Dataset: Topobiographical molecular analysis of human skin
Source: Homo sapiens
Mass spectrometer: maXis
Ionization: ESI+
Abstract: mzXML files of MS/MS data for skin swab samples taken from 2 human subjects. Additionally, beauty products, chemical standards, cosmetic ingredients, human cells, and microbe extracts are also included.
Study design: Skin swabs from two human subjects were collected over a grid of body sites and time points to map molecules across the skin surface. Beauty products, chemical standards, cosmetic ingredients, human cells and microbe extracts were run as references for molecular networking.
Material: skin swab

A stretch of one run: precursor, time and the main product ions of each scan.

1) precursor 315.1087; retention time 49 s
#1 315.1108=5
#2 205.9922=4
#3 178.0925=17
#4 177.0889=57
#5 150.0609=11
#6 149.0580=100
#7 149.0187=5
#8 125.0891=5
#9 106.0347=8
#10 105.0314=63

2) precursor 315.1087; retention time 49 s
#1 313.1580=6
#2 297.1425=3
#3 225.2227=3
#4 203.0863=3
#5 178.9959=4
#6 178.0906=14
#7 177.0894=70
#8 150.0609=18
#9 149.0575=100
#10 105.0314=33

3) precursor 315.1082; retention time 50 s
#1 313.1578=9
#2 299.2917=3
#3 254.9165=3
#4 178.0934=7
#5 177.0887=65
#6 166.1073=3
#7 150.0609=10
#8 149.0581=100
#9 106.0320=4
#10 105.0316=29

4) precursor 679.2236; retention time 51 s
#1 629.5533=3
#2 367.1460=3
#3 366.1362=20
#4 365.1325=100
#5 341.2758=3
#6 338.1024=10
#7 338.0477=3
#8 337.1020=46
#9 233.0623=3
#10 163.0695=3

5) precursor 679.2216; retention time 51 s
#1 367.2450=5
#2 367.1417=5
#3 366.1347=31
#4 365.1323=100
#5 365.0612=3
#6 338.1034=19
#7 337.1020=57
#8 309.8496=3
#9 227.0734=3
#10 117.0702=3

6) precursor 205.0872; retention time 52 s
#1 189.0709=17
#2 188.0687=100
#3 159.0913=10
#4 146.0572=29
#5 144.0786=10
#6 130.0619=6
#7 119.0639=4
#8 118.0629=9
#9 117.0540=10
#10 115.0536=5

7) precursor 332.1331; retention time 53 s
#1 249.0935=2
#2 227.1992=2
#3 205.0932=2
#4 177.0885=2
#5 151.0611=3
#6 150.0613=10
#7 149.0576=100
#8 135.1174=2
#9 106.0367=2
#10 105.0317=24

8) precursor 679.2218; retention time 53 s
#1 659.5128=4
#2 551.7027=4
#3 408.0182=4
#4 367.1417=8
#5 366.1395=32
#6 365.1322=100
#7 339.1078=8
#8 338.1048=18
#9 337.1017=64
#10 243.1146=3

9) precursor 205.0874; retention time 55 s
#1 189.0713=11
#2 188.0685=100
#3 159.0896=6
#4 146.0584=28
#5 144.0776=7
#6 143.0703=6
#7 132.0788=5
#8 130.0617=4
#9 118.0628=10
#10 115.0521=7

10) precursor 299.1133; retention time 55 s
#1 297.1561=9
#2 265.1819=8
#3 257.2437=46
#4 178.0917=14
#5 177.0891=100
#6 163.0746=8
#7 160.9892=8
#8 128.0595=8
#9 123.0439=8
#10 105.0321=34

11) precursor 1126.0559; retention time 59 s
#1 923.0126=7
#2 922.0057=28
#3 789.9922=6
#4 629.9624=4
#5 207.0665=6
#6 206.0984=21
#7 205.0954=100
#8 189.0703=14
#9 188.0681=83
#10 146.0566=16

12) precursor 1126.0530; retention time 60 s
#1 923.0052=9
#2 922.0068=70
#3 789.9974=11
#4 758.2108=9
#5 578.9814=11
#6 206.0948=15
#7 205.0942=77
#8 189.0705=14
#9 188.0691=100
#10 146.0594=11

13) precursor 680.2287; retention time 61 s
#1 367.1333=6
#2 366.1373=25
#3 365.1325=100
#4 364.9929=3
#5 339.1034=4
#6 338.1050=15
#7 337.1016=60
#8 277.0744=3
#9 276.9983=3
#10 204.0933=3

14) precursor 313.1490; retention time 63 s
#1 295.1907=5
#2 277.1801=5
#3 217.1128=5
#4 209.0912=5
#5 182.0893=5
#6 177.0877=43
#7 149.0577=100
#8 106.0345=5
#9 105.0319=38
#10 104.0338=5

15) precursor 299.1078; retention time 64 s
#1 275.2503=11
#2 258.2473=17
#3 257.2463=28
#4 256.0670=11
#5 239.2349=16
#6 178.0916=18
#7 177.0893=100
#8 133.0685=11
#9 105.0327=47
#10 95.0835=12

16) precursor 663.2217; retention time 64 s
#1 661.3064=7
#2 367.1382=12
#3 366.1352=24
#4 365.1335=100
#5 348.9990=7
#6 347.1481=10
#7 273.0189=8
#8 243.0837=7
#9 231.9286=9
#10 106.0306=7

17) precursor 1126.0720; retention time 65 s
#1 956.6401=8
#2 923.0092=17
#3 922.0091=52
#4 789.9844=12
#5 679.0729=7
#6 206.0974=20
#7 205.0947=74
#8 188.0688=100
#9 146.0575=16
#10 116.0506=8

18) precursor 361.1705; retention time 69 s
#1 344.1511=6
#2 343.1498=16
#3 215.0204=2
#4 205.0928=2
#5 165.0757=4
#6 164.0764=13
#7 163.0731=100
#8 149.0575=2
#9 106.0350=2
#10 105.0318=30

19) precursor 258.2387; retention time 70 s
#1 256.2260=82
#2 242.1454=82
#3 239.1274=82
#4 234.9906=85
#5 225.1959=82
#6 219.2036=82
#7 218.0659=100
#8 125.0913=78
#9 109.1008=78
#10 103.0749=96

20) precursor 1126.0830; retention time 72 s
#1 923.0149=15
#2 922.0109=31
#3 677.9831=7
#4 206.0981=18
#5 205.0954=100
#6 190.0759=8
#7 189.0711=9
#8 188.0690=92
#9 159.0896=11
#10 146.0565=19

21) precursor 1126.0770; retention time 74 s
#1 923.0107=12
#2 922.0099=50
#3 836.9057=7
#4 789.9749=11
#5 468.6542=8
#6 277.0777=7
#7 205.0941=100
#8 188.0699=55
#9 146.0580=19
#10 102.9881=8

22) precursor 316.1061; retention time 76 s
#1 301.0657=3
#2 213.0831=4
#3 195.0279=3
#4 178.0924=20
#5 177.0883=56
#6 157.0837=4
#7 150.0627=14
#8 149.0576=100
#9 106.0348=9
#10 105.0312=39

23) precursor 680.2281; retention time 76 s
#1 367.2123=3
#2 367.1329=3
#3 366.1378=29
#4 365.1328=100
#5 341.1069=3
#6 339.1082=4
#7 338.1062=16
#8 337.1013=60
#9 243.0465=3
#10 216.1355=3

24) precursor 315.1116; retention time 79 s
#1 313.1611=10
#2 267.0533=5
#3 228.0812=5
#4 183.0977=11
#5 178.0954=8
#6 177.0886=44
#7 150.0612=13
#8 149.0584=100
#9 106.0346=8
#10 105.0318=37

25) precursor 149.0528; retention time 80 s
#1 132.0006=16
#2 130.0561=12
#3 130.0070=17
#4 121.0487=14
#5 118.0208=13
#6 115.0270=14
#7 111.9707=13
#8 105.0314=100
#9 104.9952=13
#10 100.0356=17

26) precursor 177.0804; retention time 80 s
#1 163.0264=25
#2 159.1042=22
#3 150.0106=24
#4 141.0871=74
#5 139.0700=19
#6 123.0408=60
#7 116.9734=24
#8 106.9930=23
#9 106.0351=24
#10 105.0318=100

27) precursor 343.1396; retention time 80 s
#1 291.0601=3
#2 183.0953=8
#3 181.0813=3
#4 165.0796=3
#5 164.0767=14
#6 163.0730=100
#7 151.0522=2
#8 136.0759=3
#9 106.0383=4
#10 105.0315=34

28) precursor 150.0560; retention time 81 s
#1 148.0254=16
#2 141.0607=16
#3 130.9988=15
#4 126.9707=18
#5 116.0485=12
#6 105.0314=100
#7 104.9708=12
#8 101.9818=15

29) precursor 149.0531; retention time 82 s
#1 139.0724=10
#2 132.0034=11
#3 131.9631=10
#4 130.0085=11
#5 121.0202=11
#6 118.0443=14
#7 113.0547=10
#8 106.0359=15
#9 105.0320=100
#10 91.0255=12

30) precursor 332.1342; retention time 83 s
#1 313.1974=4
#2 273.0682=4
#3 219.9549=4
#4 211.0565=4
#5 163.0670=3
#6 151.0946=4
#7 150.0623=11
#8 149.0573=100
#9 106.0338=6
#10 105.0312=30

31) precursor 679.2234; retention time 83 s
#1 509.5186=3
#2 503.9600=3
#3 368.1375=3
#4 367.1387=10
#5 366.1352=26
#6 365.1338=100
#7 339.1086=5
#8 338.1575=3
#9 338.1052=15
#10 337.1021=50

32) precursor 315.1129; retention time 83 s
#1 313.1550=9
#2 178.0920=6
#3 177.0886=45
#4 177.0357=4
#5 151.0610=4
#6 150.0622=11
#7 149.0576=100
#8 106.0370=8
#9 105.0319=31
#10 103.0729=4

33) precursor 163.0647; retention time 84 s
#1 161.0650=4
#2 147.0377=4
#3 139.0560=5
#4 138.0462=4
#5 123.0827=4
#6 119.0815=4
#7 106.0345=10
#8 105.0310=100

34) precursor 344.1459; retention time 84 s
#1 302.0566=3
#2 239.1384=3
#3 183.0969=7
#4 182.0894=3
#5 173.0925=2
#6 164.0749=13
#7 163.0735=100
#8 106.0367=7
#9 105.0317=40
#10 91.0521=2

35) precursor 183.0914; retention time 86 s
#1 181.0822=58
#2 159.9662=100
#3 151.0692=52
#4 141.9554=92
#5 140.0470=52
#6 127.0512=52
#7 113.9649=58
#8 109.0385=50
#9 97.9657=100
#10 94.0375=54

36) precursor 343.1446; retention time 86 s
#1 341.2559=3
#2 317.1998=2
#3 183.0980=8
#4 181.0899=2
#5 164.0751=14
#6 163.0730=100
#7 156.0717=2
#8 117.0035=2
#9 106.0340=5
#10 105.0316=49

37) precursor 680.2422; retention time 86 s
#1 677.2452=4
#2 487.0325=2
#3 367.1425=7
#4 366.1867=4
#5 366.1384=28
#6 365.1337=100
#7 338.1033=8
#8 337.1018=57
#9 219.0946=3
#10 96.9419=3

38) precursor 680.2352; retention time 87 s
#1 411.1123=3
#2 367.1394=4
#3 366.1370=17
#4 365.1331=100
#5 364.0629=3
#6 339.1166=3
#7 338.1051=12
#8 337.1746=4
#9 337.1024=49
#10 332.9640=3

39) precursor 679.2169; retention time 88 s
#1 506.0822=3
#2 464.8144=3
#3 402.2838=3
#4 367.1384=4
#5 366.1348=29
#6 365.1335=100
#7 339.1111=5
#8 338.1059=15
#9 337.1022=65
#10 105.0299=3

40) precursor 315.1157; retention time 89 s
#1 313.1577=15
#2 279.1534=3
#3 197.1298=4
#4 178.0918=4
#5 177.0895=53
#6 150.0624=12
#7 149.0582=100
#8 149.0212=6
#9 106.0332=6
#10 105.0324=48

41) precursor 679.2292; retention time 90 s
#1 679.2388=4
#2 460.6701=2
#3 367.1395=5
#4 366.1359=21
#5 365.1335=100
#6 343.1515=2
#7 339.1049=3
#8 338.1057=14
#9 337.1024=52
#10 323.0908=2

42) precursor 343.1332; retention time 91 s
#1 327.2099=1
#2 327.0744=2
#3 305.1708=1
#4 183.0986=2
#5 165.0784=2
#6 164.0774=13
#7 163.0737=100
#8 106.0350=3
#9 105.0322=23
#10 104.8547=1

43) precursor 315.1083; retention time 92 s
#1 313.1937=3
#2 313.1582=6
#3 299.1241=4
#4 178.0924=10
#5 177.0877=46
#6 150.0600=16
#7 149.0576=100
#8 132.0978=3
#9 106.0335=3
#10 105.0320=36

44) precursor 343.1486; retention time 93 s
#1 341.2611=3
#2 267.0110=2
#3 256.0859=2
#4 183.0943=4
#5 164.0766=11
#6 163.0731=100
#7 110.0707=2
#8 107.0340=2
#9 106.0353=7
#10 105.0313=37

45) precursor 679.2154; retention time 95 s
#1 575.4894=2
#2 383.0913=2
#3 367.2372=3
#4 367.1350=4
#5 366.1360=33
#6 366.0647=2
#7 365.1331=100
#8 339.1181=2
#9 338.1044=9
#10 337.1027=70

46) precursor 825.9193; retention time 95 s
#1 822.0176=100
#2 767.0776=74
#3 717.0101=65
#4 693.5625=74
#5 681.3438=65
#6 583.9191=71
#7 573.4166=65
#8 541.1205=77
#9 498.8177=74
#10 366.1522=71

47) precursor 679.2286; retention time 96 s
#1 381.1122=2
#2 367.1302=4
#3 366.1366=22
#4 365.1323=100
#5 339.1044=3
#6 338.1030=16
#7 337.1026=51
#8 216.0272=3
#9 149.0575=3
#10 105.0325=3

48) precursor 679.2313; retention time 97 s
#1 474.0626=3
#2 383.0936=3
#3 367.1388=4
#4 366.1355=26
#5 365.1327=100
#6 339.1049=4
#7 338.1051=12
#8 337.1015=59
#9 163.0733=3
#10 106.0388=3

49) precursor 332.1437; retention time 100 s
#1 301.2244=3
#2 237.1012=3
#3 204.0677=3
#4 163.0797=3
#5 151.0958=3
#6 150.0608=13
#7 149.0579=100
#8 111.0553=3
#9 106.0341=5
#10 105.0320=27

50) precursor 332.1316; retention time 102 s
#1 311.1563=4
#2 275.1913=4
#3 259.0886=4
#4 221.0472=4
#5 219.1388=5
#6 150.0600=17
#7 149.0587=100
#8 133.0822=4
#9 107.0382=4
#10 105.0315=42

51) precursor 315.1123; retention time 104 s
#1 278.1013=5
#2 262.1023=4
#3 220.0316=4
#4 218.1541=4
#5 178.0909=11
#6 177.0896=57
#7 150.0605=25
#8 149.0578=100
#9 144.1255=4
#10 105.0320=50

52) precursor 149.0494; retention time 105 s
#1 139.0536=31
#2 132.0476=32
#3 124.0108=27
#4 106.0349=26
#5 105.0323=100
#6 97.9901=27

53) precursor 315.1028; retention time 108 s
#1 313.1568=14
#2 299.0956=4
#3 178.0948=6
#4 177.0887=30
#5 173.0506=4
#6 150.0609=16
#7 149.0574=100
#8 141.1031=4
#9 106.0374=4
#10 105.0328=45

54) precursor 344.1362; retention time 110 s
#1 325.0234=2
#2 299.2126=2
#3 248.0842=2
#4 220.9851=2
#5 197.1521=2
#6 164.0772=11
#7 163.0731=100
#8 110.0686=2
#9 106.0340=3
#10 105.0316=32

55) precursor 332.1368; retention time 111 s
#1 304.1646=4
#2 300.1316=3
#3 295.0829=5
#4 281.1533=4
#5 263.1300=3
#6 201.0458=3
#7 177.0383=4
#8 150.0602=15
#9 149.0581=100
#10 105.0321=31

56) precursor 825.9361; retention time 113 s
#1 761.6693=73
#2 693.9423=100
#3 495.7013=65
#4 441.0371=76
#5 359.8983=73
#6 321.9340=76
#7 308.9579=73
#8 285.0201=73
#9 245.8877=65
#10 105.0299=65

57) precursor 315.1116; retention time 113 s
#1 313.1564=7
#2 200.9810=4
#3 178.0951=8
#4 177.1160=4
#5 177.0889=43
#6 150.0594=14
#7 149.1498=4
#8 149.0574=100
#9 106.0374=9
#10 105.0317=32

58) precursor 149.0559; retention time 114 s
#1 149.0578=100
#2 136.9470=5
#3 133.0799=5
#4 131.9990=5
#5 128.9813=4
#6 116.0699=5
#7 115.0824=5
#8 106.0338=10
#9 105.0321=55

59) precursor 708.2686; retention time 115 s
#1 579.1409=4
#2 413.2598=4
#3 368.1371=4
#4 367.1391=11
#5 366.1364=35
#6 365.1339=100
#7 259.0470=3
#8 250.1050=4
#9 188.0612=4
#10 169.0852=4

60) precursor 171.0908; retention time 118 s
#1 169.0852=26
#2 169.0471=68
#3 142.0508=16
#4 141.0517=100
#5 126.0298=36
#6 123.0805=29
#7 116.0742=18
#8 115.0164=16
#9 112.0423=24
#10 109.0277=20
